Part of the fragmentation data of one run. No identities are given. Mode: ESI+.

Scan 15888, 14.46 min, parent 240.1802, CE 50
strong (>30%): 170.7910 89.0295 51.9084 225.1843 132.9305 103.8653 147.0191 75.9312 113.0149 135.9680 141.0013 193.1837 130.8723 187.1241

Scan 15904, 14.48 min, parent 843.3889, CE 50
strong (>30%): 462.6365

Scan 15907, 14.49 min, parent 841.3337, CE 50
strong (>30%): 767.4391 654.3587 773.4367 772.4297 838.4402 768.4315 467.1892 655.3704 790.3989 524.2449 806.4299 750.4314 441.1970 718.3849

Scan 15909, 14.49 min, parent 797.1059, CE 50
strong (>30%): 767.4468 654.3578 693.3904 593.3455 747.3834 484.2854

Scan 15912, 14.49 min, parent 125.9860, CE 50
strong (>30%): 108.0444 46.8189 84.9602 44.0246 63.2459 43.1661

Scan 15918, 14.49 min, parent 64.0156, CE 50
strong (>30%): 43.1400 48.6653

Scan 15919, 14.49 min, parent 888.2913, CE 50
strong (>30%): 110.0713 286.0127 145.1315 821.1753 93.0003 231.8844

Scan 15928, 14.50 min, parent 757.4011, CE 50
strong (>30%): 455.0563 572.6391

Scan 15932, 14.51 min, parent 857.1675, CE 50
strong (>30%): 846.6356 586.8754

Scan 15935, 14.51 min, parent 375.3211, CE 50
strong (>30%): 174.1003 84.0230 276.3130 118.9643

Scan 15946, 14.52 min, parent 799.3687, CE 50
strong (>30%): 621.3860

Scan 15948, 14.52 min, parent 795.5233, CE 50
strong (>30%): 618.6773

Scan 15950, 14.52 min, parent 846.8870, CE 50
strong (>30%): 110.0711
medium (5-30%): 129.1021 120.0808 440.3524

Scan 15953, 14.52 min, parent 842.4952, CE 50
strong (>30%): 779.3892

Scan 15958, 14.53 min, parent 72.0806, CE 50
strong (>30%): 72.0807
weak (<5%): 55.0541

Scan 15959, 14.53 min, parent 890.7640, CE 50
strong (>30%): 767.4503 654.3606 866.5059 820.4960 772.4269 508.2977 656.3688 585.3234 813.4406 484.2922 772.9332 524.2408
medium (5-30%): 409.3811

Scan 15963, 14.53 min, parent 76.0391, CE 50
strong (>30%): 76.0393 46.4535

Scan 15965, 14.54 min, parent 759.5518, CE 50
strong (>30%): 442.5251 714.0415 564.7509 518.2949 419.2973 460.7994 601.5586 704.4219 501.9850 670.7228 587.5072 402.8093 410.4931

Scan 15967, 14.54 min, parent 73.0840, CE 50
strong (>30%): 73.0840
weak (<5%): 48.7496 65.7116

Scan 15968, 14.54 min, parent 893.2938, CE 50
strong (>30%): 503.8303

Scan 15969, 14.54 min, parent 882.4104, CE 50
strong (>30%): 110.0712 120.0813 472.3277 279.8448 96.0462

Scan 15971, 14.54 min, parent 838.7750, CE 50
strong (>30%): 171.9294 110.0720 485.5604 331.8474 430.2202 219.0587

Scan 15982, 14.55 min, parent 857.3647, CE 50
strong (>30%): 627.4763

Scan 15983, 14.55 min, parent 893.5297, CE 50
strong (>30%): 798.4825 816.2324 757.2013 544.8856 888.4119 757.3937 717.2706 814.2440 767.4421 717.0896 608.1434 414.5464 641.5945

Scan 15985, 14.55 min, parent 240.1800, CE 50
strong (>30%): 228.4191 153.4097 50.2874 115.0972 163.8828

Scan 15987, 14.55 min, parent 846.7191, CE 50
strong (>30%): 110.0712 120.0808
medium (5-30%): 129.1024 228.4264 96.6761

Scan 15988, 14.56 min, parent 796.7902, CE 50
strong (>30%): 767.4487 595.3548

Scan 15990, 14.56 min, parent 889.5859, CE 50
strong (>30%): 110.0715 178.1042
medium (5-30%): 120.0811 407.0121 173.1741

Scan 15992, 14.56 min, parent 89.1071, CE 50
strong (>30%): 72.0807
weak (<5%): 89.1073

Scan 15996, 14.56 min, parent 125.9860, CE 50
strong (>30%): 108.0449 52.0609 49.9572

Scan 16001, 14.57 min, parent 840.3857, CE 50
strong (>30%): 110.0710
medium (5-30%): 129.1024 93.0446 120.0806

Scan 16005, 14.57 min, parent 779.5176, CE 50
strong (>30%): 3925.7341 3572.0945 2563.4487 3008.7129 867.6108 1257.6451

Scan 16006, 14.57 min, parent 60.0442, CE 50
strong (>30%): 60.0443 43.0178
weak (<5%): 42.0337

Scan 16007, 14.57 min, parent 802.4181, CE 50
strong (>30%): 110.0713 129.1024 94.0775 151.9305 246.2485

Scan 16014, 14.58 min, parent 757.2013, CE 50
strong (>30%): 496.6012 416.2981 604.3573 530.0497 634.7582 467.3820 478.0742 623.1242 545.4158 582.7073 461.6223 484.8578 489.9852 440.2396

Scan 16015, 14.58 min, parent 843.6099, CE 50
strong (>30%): 4593.1597 1142.5105 968.9092

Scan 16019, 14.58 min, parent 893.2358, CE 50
strong (>30%): 866.4824

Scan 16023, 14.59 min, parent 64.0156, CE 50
strong (>30%): 44.9597

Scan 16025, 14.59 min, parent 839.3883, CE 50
strong (>30%): 500.4802 601.3226 203.2371 684.5381 556.7108 110.0714 528.4611

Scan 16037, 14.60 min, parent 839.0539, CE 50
strong (>30%): 110.0714 677.8442 660.9196 406.2176

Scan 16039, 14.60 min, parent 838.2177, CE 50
strong (>30%): 94.8005 306.8835 286.0115 228.4325 160.6187 265.6600 136.1329 95.5075

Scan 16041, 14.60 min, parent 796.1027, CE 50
strong (>30%): 110.0711 84.0806 86.0966 129.1027 287.2056

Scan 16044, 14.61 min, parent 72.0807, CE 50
strong (>30%): 72.0807
weak (<5%): 55.0541

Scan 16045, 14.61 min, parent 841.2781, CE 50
strong (>30%): 654.3591 767.4460 768.4493 553.3109 636.8428 749.4492 837.5621 831.8022 698.2126 524.2489 756.1831 513.5447 438.3980

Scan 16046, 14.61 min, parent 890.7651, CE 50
strong (>30%): 767.4465 654.3573 553.3063 768.4427 749.4382 466.2810 888.7133 656.3764 867.4896 637.3265 510.2405 678.3877 524.2427

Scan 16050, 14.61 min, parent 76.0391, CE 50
strong (>30%): 76.0394 63.2468 55.0776 46.4366 44.6012 72.5758 46.6761

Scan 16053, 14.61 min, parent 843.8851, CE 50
strong (>30%): 580.7913 637.3475 782.9334 836.4100

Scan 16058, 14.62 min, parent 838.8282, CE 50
strong (>30%): 121.1893 110.0716 365.6461

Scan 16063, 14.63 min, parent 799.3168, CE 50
strong (>30%): 471.2685 496.9359

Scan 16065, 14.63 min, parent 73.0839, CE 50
strong (>30%): 73.0840
medium (5-30%): 52.4608 61.6568
weak (<5%): 59.3757 63.9056 51.4580 67.5329

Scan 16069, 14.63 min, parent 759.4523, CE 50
strong (>30%): 547.3665 662.2070

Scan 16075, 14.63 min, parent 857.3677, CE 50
strong (>30%): 474.1857 498.7043

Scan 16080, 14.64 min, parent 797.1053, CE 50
strong (>30%): 767.4407 654.3664 566.3082 512.2803 487.0078

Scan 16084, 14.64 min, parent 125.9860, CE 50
strong (>30%): 108.0446 84.9596 54.5411 76.6019 58.1641 97.3396 86.5719 98.5493

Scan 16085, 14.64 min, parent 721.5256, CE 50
strong (>30%): 597.2078 572.7385

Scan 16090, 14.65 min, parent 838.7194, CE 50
strong (>30%): 293.3925 565.1348 95.8841

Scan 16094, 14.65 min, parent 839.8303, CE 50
strong (>30%): 110.0711 694.9399 224.1508 196.1895 126.9932

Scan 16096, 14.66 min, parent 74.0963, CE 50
strong (>30%): 74.0964
medium (5-30%): 46.0651

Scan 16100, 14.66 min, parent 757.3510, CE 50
strong (>30%): 654.3602

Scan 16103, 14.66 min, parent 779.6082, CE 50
strong (>30%): 4293.8848 1589.9510 1251.2974 986.0670

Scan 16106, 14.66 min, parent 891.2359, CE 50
strong (>30%): 654.3607 767.4387 795.4246 467.2626 685.3699 845.0795 780.4072 554.2824 400.1635 466.2770 684.3759 637.3264 528.7822
medium (5-30%): 758.4137

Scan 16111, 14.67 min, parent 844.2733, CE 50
strong (>30%): 590.1631 811.4289

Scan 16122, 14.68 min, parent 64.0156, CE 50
strong (>30%): 40.5612 58.1568

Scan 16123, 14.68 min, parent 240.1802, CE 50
strong (>30%): 123.6055 111.8434 122.6554 59.5959

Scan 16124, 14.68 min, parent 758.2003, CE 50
strong (>30%): 110.0715 86.0961 84.0807 120.0804 129.1023 283.1516

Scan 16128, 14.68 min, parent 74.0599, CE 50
strong (>30%): 46.0651
medium (5-30%): 74.0601

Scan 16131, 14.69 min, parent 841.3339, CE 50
strong (>30%): 654.3599 767.4439 820.4830 655.3555 553.3082 684.3766 772.4170 759.9068 795.4198
medium (5-30%): 735.3898 750.4305 400.1637

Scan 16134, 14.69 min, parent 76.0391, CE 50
strong (>30%): 76.0394 40.7007 59.7170 50.7343 40.9007 42.4104

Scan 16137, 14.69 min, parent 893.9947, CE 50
strong (>30%): 443.2974 662.5778

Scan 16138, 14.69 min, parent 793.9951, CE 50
strong (>30%): 338.0018 328.3120 256.1484 91.8929

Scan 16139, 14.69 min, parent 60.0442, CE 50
strong (>30%): 60.0443 43.0178
weak (<5%): 42.0338

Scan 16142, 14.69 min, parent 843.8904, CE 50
strong (>30%): 843.7801 1670.7329 844.6647 1736.7920

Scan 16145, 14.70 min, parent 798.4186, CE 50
strong (>30%): 402.1473 757.2849

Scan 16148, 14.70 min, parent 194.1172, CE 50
strong (>30%): 135.0440 194.1177 58.0651
medium (5-30%): 107.0495

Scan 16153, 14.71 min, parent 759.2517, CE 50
strong (>30%): 759.3123 2187.0815 1825.7114

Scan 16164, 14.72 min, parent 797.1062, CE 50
strong (>30%): 654.3575 767.4421 647.3693 467.1838 538.2305 466.2809

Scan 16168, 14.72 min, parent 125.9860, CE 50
strong (>30%): 108.0445 50.1876 113.7750 75.1218 94.6241 60.3929 55.8962

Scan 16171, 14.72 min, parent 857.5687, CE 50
strong (>30%): 831.5903 448.0913 676.9308

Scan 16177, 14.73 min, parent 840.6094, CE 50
strong (>30%): 654.3618 498.2653

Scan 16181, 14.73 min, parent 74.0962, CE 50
strong (>30%): 74.0964
medium (5-30%): 46.0650

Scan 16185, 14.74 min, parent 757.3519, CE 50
strong (>30%): 750.5953

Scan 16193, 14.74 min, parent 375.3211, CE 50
strong (>30%): 302.0876 155.4357 228.4164 271.3842 94.0580 55.5708

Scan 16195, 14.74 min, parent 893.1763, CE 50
strong (>30%): 3367.7061 933.0062 894.1841 894.9783 1022.2298 1753.9497

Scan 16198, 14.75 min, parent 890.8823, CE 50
strong (>30%): 767.4473 654.3586 553.3029 866.5032 813.4193 768.4519 772.4268
medium (5-30%): 621.3526 742.0853 757.4085 536.2840 467.1901 577.3286 546.2517

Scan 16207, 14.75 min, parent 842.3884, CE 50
strong (>30%): 5285.9448 4811.2485 2917.7610 1489.7910 979.1807

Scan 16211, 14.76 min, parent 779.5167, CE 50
strong (>30%): 727.8272 425.5394

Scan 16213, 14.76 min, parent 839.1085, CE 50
strong (>30%): 110.0709 274.3978 120.0809 99.4114 167.8782 103.4845 107.5422 200.7080

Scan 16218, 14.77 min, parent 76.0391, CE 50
strong (>30%): 76.0394 48.1089 53.5107 48.1116 44.6187 42.6261 45.9558 64.3248

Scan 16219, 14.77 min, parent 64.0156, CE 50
strong (>30%): 62.4417 46.7112 50.9740 45.1361 52.5265 50.3265

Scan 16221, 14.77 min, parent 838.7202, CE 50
strong (>30%): 521.9615 739.8014 476.7965 606.9174 715.8558 717.6108 420.3912 689.4030 641.4584 425.1302 427.5164 432.2780 452.5236

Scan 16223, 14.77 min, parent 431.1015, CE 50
strong (>30%): 231.0434 177.0331 130.0504 84.0446 126.0342 185.0387 85.0397 228.0861 196.1130

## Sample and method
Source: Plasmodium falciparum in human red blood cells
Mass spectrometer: Thermo Orbitrap Exploris 240
Dose: 41 µM
Strain: PfD7-GFP
Material: red blood cells
Time: 12 h
Health: infected
Sample: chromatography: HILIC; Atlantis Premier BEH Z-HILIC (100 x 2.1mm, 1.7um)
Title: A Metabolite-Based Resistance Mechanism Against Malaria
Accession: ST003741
